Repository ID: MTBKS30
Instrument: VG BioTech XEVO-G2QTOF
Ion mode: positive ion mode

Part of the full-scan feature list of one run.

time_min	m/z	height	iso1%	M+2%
0.82	122.924	1.7e3	-	-
0.82	206.887	1.3e3	-	-
0.95	383.083	2.1e2	-	-
1.08	162.019	4.3e1	-	-
1.08	179.053	1.0e2	-	-
1.09	308.092	8.0e1	-	-
1.10	84.044	7.2e1	-	-
1.12	179.046	1.4e2	-	-
1.18	308.089	1.4e2	-	-
1.25	308.095	8.9e1	-	-
1.27	162.020	9.4e1	-	-
1.32	308.098	2.2e2	-	-
1.33	179.054	1.7e2	-	-
1.36	309.093	1.6e2	-	-
1.36	116.017	9.9e1	-	-
1.37	76.022	2.2e2	-	-
1.39	179.047	5.2e2	-	-
1.39	170.027	7.0e1	-	-
1.39	309.100	1.1e2	-	-
1.40	144.011	1.3e2	-	-
1.40	130.051	1.1e2	-	-
1.40	181.043	7.3e1	-	-
1.40	164.015	3.5e1	-	-
1.40	162.020	3.7e2	-	-
1.40	116.015	8.6e1	-	-
1.40	187.051	4.0e1	-	-
1.40	180.050	3.8e1	-	-
1.41	84.044	1.1e2	-	-
1.42	308.090	3.7e2	-	-
1.56	68.996	3.6e1	-	-
1.77	136.076	1.0e2	-	-
1.85	132.108	7.1e1	-	-
1.87	132.100	1.3e2	-	-
1.89	86.096	3.9e2	-	-
2.00	163.042	5.4e2	19	-
2.01	135.043	1.7e2	-	-
2.02	145.029	3.2e2	-	-
2.02	163.087	1.4e2	-	-
2.02	146.028	4.7e1	-	-
2.05	89.039	1.4e2	-	-
2.21	163.032	3.7e1	-	-
2.28	103.053	1.5e2	-	-
2.29	120.080	1.1e3	-	-
2.29	166.087	2.4e2	-	-
2.35	137.060	8.5e1	-	-
2.36	165.053	5.3e1	-	-
2.44	326.071	4.3e1	-	-
2.46	273.062	3.5e2	-	-
2.47	517.143	3.6e2	36	-
2.48	163.038	5.1e2	-	-
2.48	499.119	1.7e2	-	-
2.48	111.045	7.6e1	-	-
2.48	518.127	5.8e1	-	-
2.49	274.062	5.8e1	-	-
2.66	77.039	6.1e1	-	-
2.70	163.038	5.0e3	9	1
2.70	145.028	2.3e3	14	-
2.70	135.043	1.9e3	8	-
2.70	89.038	1.1e3	-	-
2.70	107.048	1.7e2	-	-
2.71	117.033	1.4e3	13	-
2.71	79.053	1.0e2	-	-
2.77	107.046	5.7e1	-	-
2.88	774.207	1.8e2	-	-
2.88	628.155	7.0e1	-	-
2.89	611.147	1.2e2	-	-
2.90	466.109	2.7e2	-	-
2.91	466.098	1.9e2	-	-
2.92	303.048	1.5e3	19	-
2.92	465.104	1.3e3	-	-
2.92	773.209	7.8e2	38	-
2.92	304.047	2.6e2	-	-
2.92	304.060	1.3e2	-	-
2.92	775.232	1.2e2	-	-
2.95	628.174	3.5e1	-	-
2.96	773.237	3.4e2	-	-
2.96	129.054	9.5e1	-	-
3.03	147.058	9.2e1	-	-
3.03	129.053	2.4e2	-	-
3.03	760.236	1.1e2	-	-
3.03	91.036	5.2e1	-	-
3.04	449.106	6.5e3	25	-
3.04	757.220	3.4e3	38	10
3.04	85.028	2.1e2	-	-
3.05	287.055	7.0e3	19	-
3.05	595.164	7.6e2	-	-
3.06	611.160	1.6e3	33	7
3.07	147.067	8.3e1	-	-
3.13	145.047	1.5e2	-	-
3.14	287.054	6.5e3	16	2
3.14	449.107	5.9e3	22	6
3.14	757.218	4.0e3	40	-
3.14	611.158	1.6e3	-	-
3.14	129.055	2.4e2	-	-
3.14	147.064	1.1e2	-	-
3.15	595.167	5.9e2	29	-
3.17	613.163	1.2e2	-	-
3.17	129.050	7.9e1	-	-
3.18	759.239	1.7e2	-	-
3.23	177.053	1.0e3	-	-
3.23	117.032	3.6e2	-	-
3.23	89.038	1.7e2	-	-
3.23	146.031	1.1e2	-	-
3.42	209.154	7.9e1	-	-
3.42	151.107	7.3e1	-	-
3.47	207.134	1.7e2	-	-
3.47	149.095	1.5e2	-	-
3.54	86.096	1.4e3	7	-
3.55	235.180	1.6e3	20	-
3.68	177.056	3.8e1	-	-
3.77	224.166	5.7e2	-	-
3.78	224.163	4.3e2	-	-
3.78	124.112	2.4e2	-	-
3.90	466.109	4.4e2	-	-
3.90	449.107	1.5e2	-	-
3.90	613.180	6.1e1	-	-
3.91	303.050	1.3e4	18	2
3.91	127.040	5.0e1	-	-
3.92	611.162	1.9e3	27	-
3.92	465.104	1.8e3	-	-
3.92	85.028	3.6e2	-	-
3.92	147.064	2.7e2	-	-
3.92	129.054	4.4e2	-	-
3.97	85.025	7.3e1	-	-
3.97	465.117	1.3e2	-	-
3.98	611.170	1.7e2	-	-
4.09	449.097	3.3e2	-	-
4.11	287.055	6.2e3	19	-
4.11	449.108	7.8e2	19	-
4.11	596.164	1.8e2	-	-
4.11	85.027	1.6e2	-	-
4.11	129.053	1.1e2	-	-
4.12	129.056	1.7e2	-	-
4.18	71.049	1.8e2	-	-
4.18	145.049	1.2e2	-	-
4.19	147.065	2.5e2	-	-
4.20	287.055	1.5e4	18	3
4.20	595.168	2.3e3	31	7
4.20	449.108	2.1e3	23	-
4.20	85.028	3.9e2	-	-
4.21	129.053	4.3e2	-	-
4.21	450.099	1.8e2	-	-
4.30	287.058	3.1e2	-	-
4.45	787.204	1.0e2	-	-
4.45	177.054	2.7e2	-	-
4.45	625.162	2.4e2	-	-
4.60	592.290	2.3e2	-	-
4.60	199.112	6.3e1	-	-
4.61	415.224	1.1e2	-	-
4.61	423.210	1.1e2	-	-
4.61	125.094	7.4e1	-	-
4.61	159.079	6.0e1	-	-
4.62	608.291	1.8e3	-	-
4.62	404.188	5.2e2	-	-
4.62	171.078	4.4e2	-	-
4.62	265.161	2.9e2	-	-
4.62	169.082	2.7e2	-	-
4.62	590.278	2.1e3	33	9
4.62	608.287	1.4e3	-	-
4.62	123.082	1.4e2	-	-
4.62	266.161	1.2e2	-	-
4.63	572.259	2.1e2	-	-
4.64	123.072	3.8e1	-	-
4.70	719.320	3.8e2	-	-
4.70	701.302	1.1e2	-	-
4.71	552.243	5.4e1	-	-
4.71	737.340	8.3e2	39	-
4.72	720.335	1.1e2	-	-
4.72	251.070	7.8e1	-	-
4.87	135.116	7.1e2	-	-
4.87	175.146	4.9e2	-	-
4.87	119.085	3.7e2	-	-
4.87	137.096	9.2e1	-	-
4.87	105.019	3.6e1	-	-
4.89	211.168	1.7e3	-	-
4.89	193.158	8.6e2	-	-
4.89	109.101	2.9e2	-	-
4.89	459.219	5.6e2	-	-
4.97	624.272	8.5e1	-	-
4.98	810.348	3.3e3	42	-
4.98	792.335	7.3e2	29	-
4.98	145.062	1.6e2	-	-
4.98	169.085	1.1e2	-	-
5.13	737.322	1.2e2	-	-
5.23	590.280	2.1e3	-	-
5.24	608.287	2.5e3	23	-
5.24	122.026	1.3e3	4	-
5.24	265.157	5.2e2	26	-
5.24	125.096	2.1e2	-	-
5.24	415.217	5.4e1	-	-
5.25	422.198	3.0e3	-	-
5.25	169.085	1.1e3	13	13
5.25	123.081	2.9e2	-	-
5.25	469.251	7.8e1	-	-
5.29	145.060	6.0e2	-	-
5.29	179.049	3.3e2	-	-
5.30	795.359	1.7e3	-	-
5.32	701.308	8.3e1	-	-
5.38	737.332	6.8e3	51	-
5.38	217.081	7.5e2	-	-
